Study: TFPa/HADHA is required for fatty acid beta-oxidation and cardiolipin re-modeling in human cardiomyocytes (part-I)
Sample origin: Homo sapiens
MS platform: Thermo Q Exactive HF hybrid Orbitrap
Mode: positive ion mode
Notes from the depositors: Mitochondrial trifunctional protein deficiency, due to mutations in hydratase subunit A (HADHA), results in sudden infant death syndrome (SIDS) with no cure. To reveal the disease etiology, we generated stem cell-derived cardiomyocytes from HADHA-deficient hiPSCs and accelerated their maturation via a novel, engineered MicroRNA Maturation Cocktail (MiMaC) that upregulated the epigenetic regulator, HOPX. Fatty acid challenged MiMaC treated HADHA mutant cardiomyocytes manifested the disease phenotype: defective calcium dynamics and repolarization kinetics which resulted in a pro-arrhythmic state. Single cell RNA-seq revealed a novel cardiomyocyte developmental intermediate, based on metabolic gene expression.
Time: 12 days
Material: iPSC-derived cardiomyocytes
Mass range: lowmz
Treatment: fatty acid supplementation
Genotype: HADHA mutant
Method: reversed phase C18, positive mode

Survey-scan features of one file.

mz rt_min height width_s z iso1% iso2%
194.1175 5.18 3.4e5 3 - - -
200.0737 5.18 3.3e5 7 - - -
192.1438 5.19 2.1e6 4 - - -
822.6005 5.19 1.8e6 5 1 35 -
605.3149 5.19 1.4e6 3 1 47 -
150.0266 5.19 1.3e6 17 - - -
192.1495 5.19 1.3e6 4 - - -
192.3948 5.19 1.1e6 4 - - -
764.5566 5.19 1.0e6 3 1 46 -
185.6401 5.19 8.5e5 4 - - -
192.4003 5.19 6.3e5 3 - - -
304.2128 5.19 5.5e5 3 - - -
185.6453 5.19 4.9e5 3 - - -
301.1410 5.19 4.7e5 4 - - -
191.0702 5.19 4.3e5 4 - - -
704.5567 5.19 2.2e5 2 - - -
887.6359 5.19 1.4e6 4 1 28 -
762.6016 5.19 1.2e6 4 1 51 -
478.3891 5.19 8.2e5 4 1 18 -
209.0808 5.19 5.7e5 4 - - -
937.5782 5.19 2.2e5 2 - - -
219.0475 5.21 5.9e5 2 - - -
911.5629 5.21 5.1e5 2 - - -
144.1746 5.21 4.3e5 6 - - -
164.1362 5.21 4.0e5 8 - - -
886.6311 5.21 2.3e6 5 - - -
915.5961 5.21 2.2e6 3 1 62 18
198.6535 5.22 1.2e6 4 2 19 -
816.5878 5.22 9.7e5 2 1 62 -
198.9042 5.22 5.8e5 4 - - -
842.5790 5.22 4.9e5 3 - - -
199.1498 5.22 2.1e5 3 - - -
216.0952 5.23 6.4e5 8 - - -
753.5888 5.23 2.5e6 3 1 46 -
198.6477 5.23 1.9e6 4 - - -
198.8986 5.23 9.2e5 4 - - -
135.0837 5.23 4.4e5 2 - - -
778.5947 5.23 3.4e5 2 - - -
279.1498 5.23 2.2e5 2 - - -
183.1488 5.24 2.3e6 4 - - -
183.1540 5.24 1.5e6 4 - - -
674.5118 5.24 1.1e6 4 - - -
788.5982 5.24 8.3e5 4 - - -
183.3999 5.24 5.4e5 3 - - -
730.5726 5.25 3.0e5 3 - - -
233.1120 5.25 3.0e5 6 - - -
579.5346 5.25 1.2e6 3 - - -
811.6927 5.26 1.5e6 3 - - -
202.6524 5.27 3.2e6 3 - - -
181.3792 5.27 3.2e6 2 - - -
202.8971 5.27 2.7e6 3 - - -
725.4563 5.27 2.1e6 2 - - -
181.3844 5.27 2.0e6 3 - - -
583.5084 5.27 1.9e6 2 1 24 -
196.1426 5.27 1.9e6 5 - - -
202.9032 5.27 1.7e6 3 - - -
746.5098 5.27 1.4e6 3 - - -
196.3935 5.27 1.1e6 3 - - -
196.1483 5.27 1.1e6 4 - - -
502.2923 5.27 9.4e5 4 - - -
798.5991 5.27 9.1e5 4 - - -
704.5593 5.27 4.4e5 2 - - -
181.6346 5.27 3.5e5 2 - - -
484.2819 5.27 1.5e6 2 - - -
756.5525 5.30 2.6e6 4 - - -
184.1454 5.32 1.5e6 4 - - -
734.9275 5.32 1.1e6 3 - - -
759.5192 5.32 2.1e6 2 - - -
735.4725 5.32 2.0e6 3 - - -
710.8275 5.32 1.9e6 2 - - -
187.8831 5.32 1.4e6 3 - - -
757.5548 5.32 9.8e5 4 - - -
711.7872 5.32 9.6e5 3 - - -
187.8880 5.32 8.6e5 3 - - -
187.6375 5.33 1.9e6 4 - - -
187.6322 5.34 2.9e6 4 - - -
865.5790 5.34 2.5e6 3 1 52 -
764.5428 5.36 2.3e6 4 - - -
124.9998 5.36 1.4e6 14 - - -
217.0887 5.37 4.6e5 3 - - -
215.0877 5.38 7.6e5 15 - - -
755.8491 5.39 1.7e6 4 - - -
760.9830 5.39 1.1e6 4 - - -
767.3940 5.39 2.3e6 2 - - -
304.2069 5.39 2.0e6 6 - - -
190.8952 5.40 7.6e5 4 - - -
190.8995 5.40 6.6e5 3 - - -
304.2116 5.42 2.5e6 4 - - -
197.6365 5.42 8.0e5 5 - - -
798.6005 5.45 2.1e6 5 1 60 -
581.5411 5.45 9.8e5 2 - - -
202.6524 5.45 3.0e6 4 - - -
727.5462 5.45 2.6e6 3 - - -
202.8971 5.45 2.2e6 4 - - -
202.9030 5.45 1.5e6 3 - - -
605.5497 5.46 2.7e6 7 - - -
811.6923 5.46 1.4e6 2 - - -
197.6410 5.46 4.9e5 5 - - -
787.5350 5.47 3.1e6 3 - - -
817.5781 5.47 2.5e6 6 1 36 -
760.3391 5.47 1.3e6 3 - - -
197.1535 5.47 1.0e6 3 - - -
209.1507 5.47 5.0e5 2 - - -
771.6098 5.48 1.8e6 5 - - -
780.5848 5.49 1.0e6 3 - - -
792.6873 5.49 9.9e5 4 - - -
780.5464 5.49 4.3e5 5 - - -
219.0473 5.49 6.0e5 3 - - -
866.5901 5.51 8.3e5 5 - - -
798.6287 5.51 4.6e5 2 - - -
212.0739 5.51 3.2e5 8 - - -
760.6477 5.51 1.4e6 3 - - -
771.5662 5.51 6.3e5 6 - - -
828.5744 5.51 6.0e5 3 - - -
760.6663 5.52 1.8e6 3 - - -
560.5031 5.52 1.4e6 3 1 25 -
198.6390 5.52 3.4e5 3 - - -
190.6448 5.52 2.8e5 3 - - -
170.0963 5.52 2.8e5 2 - - -
732.6102 5.52 2.3e5 3 - - -
729.6064 5.52 1.7e6 3 - - -
797.5793 5.52 9.6e5 3 - - -
758.5681 5.52 9.5e5 9 - - -
757.6224 5.52 8.8e5 5 - - -
818.6063 5.52 7.9e5 3 1 37 -
785.5877 5.52 7.4e5 5 - - -
198.6479 5.52 6.8e5 3 - - -
782.6065 5.52 6.6e5 4 - - -
867.5916 5.52 3.4e5 4 - - -
198.6529 5.52 3.0e5 4 - - -
518.4565 5.53 6.9e5 3 - - -
132.1382 5.53 6.7e5 2 - - -
901.6171 5.53 6.4e5 3 - - -
814.2479 5.54 6.1e5 3 - - -
798.0938 5.54 2.6e5 3 - - -
728.6039 5.55 2.8e6 3 - - -
577.5185 5.55 1.1e6 4 - - -
741.5226 5.56 5.4e5 2 - - -
164.1362 5.56 2.7e5 3 - - -
301.1410 5.56 2.2e5 3 - - -
843.5908 5.57 5.8e5 4 - - -
300.1445 5.57 3.9e5 5 - - -
179.8823 5.57 3.3e5 4 - - -
130.1612 5.57 2.2e5 3 - - -
740.5190 5.58 9.1e5 3 - - -
578.5232 5.58 4.7e5 3 - - -
798.5947 5.58 1.0e6 2 - - -
834.5987 5.58 7.0e5 5 1 63 -
582.5085 5.58 5.9e5 3 - - -
610.1838 5.58 4.7e5 3 - - -
745.6224 5.59 2.8e6 3 1 47 -
824.6164 5.59 2.1e6 5 1 58 -
565.5378 5.59 9.5e5 3 - - -
179.6313 5.59 8.3e5 4 - - -
380.2796 5.59 7.9e5 2 - - -
632.5247 5.59 7.7e5 4 - - -
179.6361 5.59 6.6e5 4 - - -
818.5791 5.59 6.3e5 3 - - -
830.6813 5.59 2.3e6 4 - - -
179.6400 5.59 1.5e6 4 - - -
546.5240 5.59 8.7e5 3 - - -
812.7042 5.59 8.2e5 5 - - -
179.8911 5.59 6.2e5 4 - - -
179.8955 5.59 4.1e5 5 - - -
732.6103 5.59 4.0e5 4 - - -
200.0736 5.59 2.4e5 3 - - -
279.1498 5.60 2.7e5 10 - - -
564.5348 5.61 2.8e6 4 - - -
759.6385 5.61 9.7e5 3 - - -
236.0737 5.61 6.9e5 9 - - -
192.1404 5.61 3.0e6 4 - - -
809.6516 5.61 2.8e6 5 1 54 18
192.3856 5.61 2.2e6 4 - - -
192.3912 5.61 1.5e6 4 - - -
628.5373 5.61 1.3e6 2 - - -
803.6642 5.61 1.1e6 3 1 51 -
764.5599 5.61 1.0e6 5 1 71 -
179.6450 5.61 9.2e5 3 - - -
656.5814 5.61 6.2e5 4 - - -
192.6417 5.61 2.7e5 3 - - -
627.5340 5.62 1.9e6 4 - - -
799.6319 5.62 1.1e6 3 - - -
831.6853 5.62 6.6e5 3 - - -
304.2091 5.63 8.7e5 5 - - -
855.6573 5.63 6.4e5 3 1 48 -
186.1352 5.64 1.1e6 4 - - -
186.1402 5.64 1.0e6 5 - - -
603.5336 5.64 9.0e5 3 1 25 -
186.3861 5.64 5.5e5 3 - - -
199.1519 5.64 4.0e5 4 - - -
199.1568 5.64 2.7e5 5 - - -
890.6523 5.65 5.9e5 2 - - -
917.6110 5.65 4.9e5 3 - - -
191.0702 5.65 4.7e5 3 - - -
693.5258 5.65 2.3e5 5 - - -
658.5399 5.65 8.0e5 3 1 44 -
554.5507 5.65 4.1e5 2 - - -
233.1120 5.65 4.1e5 7 - - -
657.5815 5.66 1.2e6 4 - - -
934.6371 5.66 1.1e6 4 - - -
821.5867 5.66 6.9e5 5 - - -
766.5352 5.66 6.8e5 4 1 42 -
186.3908 5.66 4.9e5 2 - - -
759.5713 5.66 3.6e5 8 - - -
141.0003 5.67 3.1e6 52 - - -
215.0881 5.67 6.5e5 4 - - -
160.0228 5.67 4.4e5 2 - - -
200.0738 5.67 3.3e5 5 - - -
186.1439 5.68 2.1e6 5 - - -
766.5719 5.68 1.4e6 3 1 58 -
186.1492 5.68 1.2e6 4 - - -
214.0775 5.68 1.1e6 28 - - -
186.3948 5.68 9.6e5 5 - - -
186.3999 5.68 5.8e5 4 - - -
935.6403 5.68 4.7e5 4 - - -
228.1049 5.68 4.0e5 4 - - -
367.2673 5.68 3.3e5 4 - - -
324.2168 5.68 8.4e5 4 - - -
230.1399 5.68 3.3e5 3 - - -
180.3950 5.69 4.8e5 4 - - -
130.1613 5.69 3.2e5 13 - - -
888.6467 5.70 2.6e6 8 1 54 -
834.5975 5.70 1.7e6 4 1 54 -
180.1441 5.70 1.4e6 4 - - -
810.6827 5.70 1.3e6 3 1 48 -
820.5837 5.70 1.0e6 5 - - -
180.1491 5.70 8.8e5 4 - - -
742.5721 5.70 8.8e5 3 1 57 -
304.2083 5.70 8.0e5 4 - - -
198.6534 5.70 5.2e5 4 - - -
198.8988 5.70 4.8e5 4 - - -
193.6469 5.70 4.2e5 4 - - -
180.3997 5.70 4.1e5 4 - - -
274.0919 5.70 4.0e5 3 - - -
700.5270 5.70 2.2e5 2 - - -
630.6176 5.70 2.2e5 2 - - -
198.6478 5.70 8.7e5 4 - - -
782.6053 5.70 7.0e5 5 1 48 -
193.6517 5.70 2.4e5 4 - - -
532.4392 5.71 2.5e6 5 1 38 -
203.1503 5.71 2.3e6 5 - - -
203.1564 5.71 1.4e6 5 2 17 -
203.4011 5.71 1.2e6 5 - - -
515.4126 5.71 8.1e5 4 - - -
124.9998 5.71 4.3e5 5 - - -
203.4071 5.72 7.4e5 5 - - -
541.5387 5.72 2.2e5 4 - - -
869.6083 5.72 2.6e5 5 - - -
279.1498 5.72 2.6e5 2 - - -
188.1361 5.74 2.1e6 4 2 12 -
186.8987 5.74 1.5e6 5 - - -
188.1415 5.74 1.4e6 4 - - -
540.5349 5.74 1.2e6 3 - - -
188.3868 5.74 9.6e5 4 - - -
186.9041 5.74 9.5e5 4 - - -
188.3922 5.74 6.3e5 4 - - -
611.5388 5.74 6.0e5 3 - - -
192.6484 5.74 3.4e5 4 - - -
203.6523 5.74 3.1e5 5 - - -
772.1576 5.74 2.7e5 4 - - -
722.3003 5.74 2.4e5 3 - - -
808.6216 5.75 7.2e5 3 - - -
512.3132 5.75 6.0e5 2 - - -
186.6480 5.76 3.1e6 5 - - -
186.6533 5.76 2.1e6 4 2 11 -
608.5246 5.76 6.1e5 6 1 30 -
187.1498 5.76 3.4e5 3 - - -
800.6156 5.76 2.9e6 7 1 48 19
768.5880 5.76 1.9e6 6 1 59 -
772.5743 5.76 7.2e5 4 - - -
868.6054 5.76 5.6e5 9 - - -
824.6138 5.76 4.1e5 2 - - -
748.5310 5.76 4.0e5 3 - - -
1080.7405 5.77 4.3e5 3 - - -
835.6679 5.78 8.3e5 4 1 57 -
144.1746 5.78 5.9e5 8 - - -
808.5830 5.80 3.8e5 7 - - -
228.1050 5.80 3.1e5 3 - - -
432.2376 5.80 2.9e5 7 - - -
195.1573 5.80 2.6e5 10 - - -
138.0913 5.80 2.5e5 6 - - -
758.5685 5.80 6.2e5 3 1 46 -
132.1382 5.80 5.8e5 7 - - -
194.6401 5.80 4.7e5 4 - - -
194.6454 5.80 3.4e5 4 - - -
187.0574 5.80 3.1e5 4 - - -
242.1205 5.80 2.9e5 6 - - -
736.5757 5.80 2.8e5 8 - - -
194.8912 5.80 2.5e5 3 - - -
800.5558 5.81 2.0e6 3 1 57 -
554.5413 5.81 1.7e6 4 - - -
860.6141 5.81 1.7e6 6 1 44 -
634.5405 5.81 1.3e6 3 1 44 -
732.5904 5.81 1.3e6 5 1 51 -
199.1516 5.81 7.7e5 4 - - -
784.6213 5.81 7.1e5 3 - - -
864.5729 5.81 6.3e5 6 1 63 -
842.6377 5.81 5.1e5 4 - - -
300.1445 5.81 4.5e5 7 - - -
199.4026 5.81 4.3e5 3 - - -
209.9052 5.81 4.1e5 3 - - -
789.6146 5.81 3.7e5 4 - - -
657.5839 5.81 3.5e5 5 - - -
846.6374 5.81 3.3e5 6 - - -
164.1362 5.81 3.2e5 4 - - -
685.5595 5.81 2.8e5 2 - - -
199.4080 5.81 2.3e5 4 - - -
847.6894 5.82 1.6e6 4 1 61 18
818.6032 5.82 1.4e6 3 1 66 -
492.4046 5.82 4.7e5 6 - - -
199.1575 5.82 4.5e5 4 - - -
200.0737 5.82 4.3e5 8 - - -
193.1519 5.82 3.9e5 4 - - -
653.6556 5.82 3.6e5 3 - - -
684.5560 5.82 3.0e5 4 - - -
131.1623 5.82 2.1e6 23 - - -
206.0892 5.82 8.8e5 10 - - -
367.2672 5.82 6.2e5 7 - - -
281.1650 5.82 5.8e5 7 - - -
160.0227 5.82 4.7e5 3 - - -
352.2483 5.82 4.0e5 4 - - -
166.0975 5.82 3.6e5 6 - - -
230.1400 5.82 2.9e5 4 - - -
195.1227 5.82 2.5e5 5 - - -
167.0338 5.83 3.4e5 3 - - -
698.5088 5.84 4.1e5 4 - - -
124.0869 5.84 3.4e5 4 - - -
125.1073 5.84 3.0e5 8 - - -
152.0473 5.84 2.7e5 4 - - -
574.5168 5.84 2.7e6 3 1 46 -
540.5349 5.84 2.4e6 4 1 37 6
324.2168 5.84 1.8e6 6 1 19 -
639.6397 5.84 1.4e6 3 1 31 -
380.2793 5.84 1.2e6 7 - - -
156.1131 5.84 1.0e6 9 - - -
478.3888 5.84 1.0e6 10 - - -
301.1408 5.84 1.0e6 6 1 10 -
736.5426 5.84 9.6e5 4 1 54 -
685.4355 5.84 8.6e5 4 1 44 -
596.5721 5.84 7.5e5 3 1 38 -
707.4912 5.84 6.1e5 4 - - -
656.5823 5.84 5.9e5 4 - - -
1126.0450 5.84 5.5e5 3 1 100 -
436.3418 5.84 5.4e5 5 - - -
808.6218 5.84 5.3e5 5 1 52 -
821.6243 5.84 4.1e5 1 - - -
194.1175 5.84 3.5e5 4 - - -
821.6730 5.84 3.5e5 4 - - -
792.5966 5.84 3.3e5 2 - - -
165.8605 5.84 2.9e5 4 - - -
283.2745 5.84 2.9e5 4 - - -
555.5439 5.84 2.9e5 3 - - -
722.5279 5.84 2.8e5 2 - - -
413.2661 5.84 2.5e5 5 - - -
226.2165 5.84 2.4e5 6 - - -
350.2542 5.84 2.4e5 7 - - -
265.1434 5.84 2.4e5 5 - - -
654.6589 5.84 2.4e5 2 - - -
724.5254 5.85 2.2e6 3 1 49 -
129.1021 5.85 6.4e5 2 - - -
533.4427 5.85 3.0e5 2 - - -
236.1675 5.86 5.3e5 9 - - -
479.3922 5.86 4.1e5 6 - - -
792.5523 5.86 4.0e5 3 - - -
121.0284 5.86 2.1e5 6 - - -
608.5253 5.87 6.6e5 5 - - -
170.0963 5.87 3.2e5 3 - - -
550.6286 5.87 2.6e6 4 1 46 -
209.0807 5.87 6.6e5 10 - - -
583.5132 5.87 2.6e5 3 - - -
480.3080 5.87 2.6e5 2 - - -
758.6052 5.88 1.8e6 4 - - -
462.2980 5.88 4.2e5 2 - - -
192.1383 5.88 3.1e5 5 - - -
774.5392 5.89 2.0e6 7 - - -
740.5583 5.89 1.2e6 4 1 40 -
732.5532 5.89 1.1e6 5 1 53 -
209.6541 5.89 1.0e6 4 - - -
175.6324 5.89 9.3e5 4 - - -
175.6373 5.89 6.3e5 3 - - -
209.6604 5.89 6.3e5 4 - - -
561.5245 5.89 5.7e5 4 - - -
735.6081 5.89 5.1e5 3 - - -
203.1563 5.89 4.8e5 3 - - -
209.9051 5.89 4.7e5 4 - - -
175.8833 5.89 4.6e5 3 - - -
609.5282 5.89 3.7e5 4 - - -
190.1617 5.89 3.1e5 4 - - -
175.8879 5.89 2.7e5 4 - - -
865.6510 5.90 3.3e6 5 - - -
787.6594 5.90 2.4e6 4 - - -
756.5707 5.90 1.3e6 5 - - -
189.9057 5.90 1.2e6 4 - - -
582.5087 5.90 1.0e6 3 - - -
203.1504 5.90 7.9e5 4 - - -
189.9111 5.90 7.6e5 4 - - -
752.6617 5.90 7.5e5 4 - - -
848.6522 5.90 5.7e5 5 - - -
502.2927 5.90 5.4e5 2 - - -
190.1566 5.90 5.4e5 5 - - -
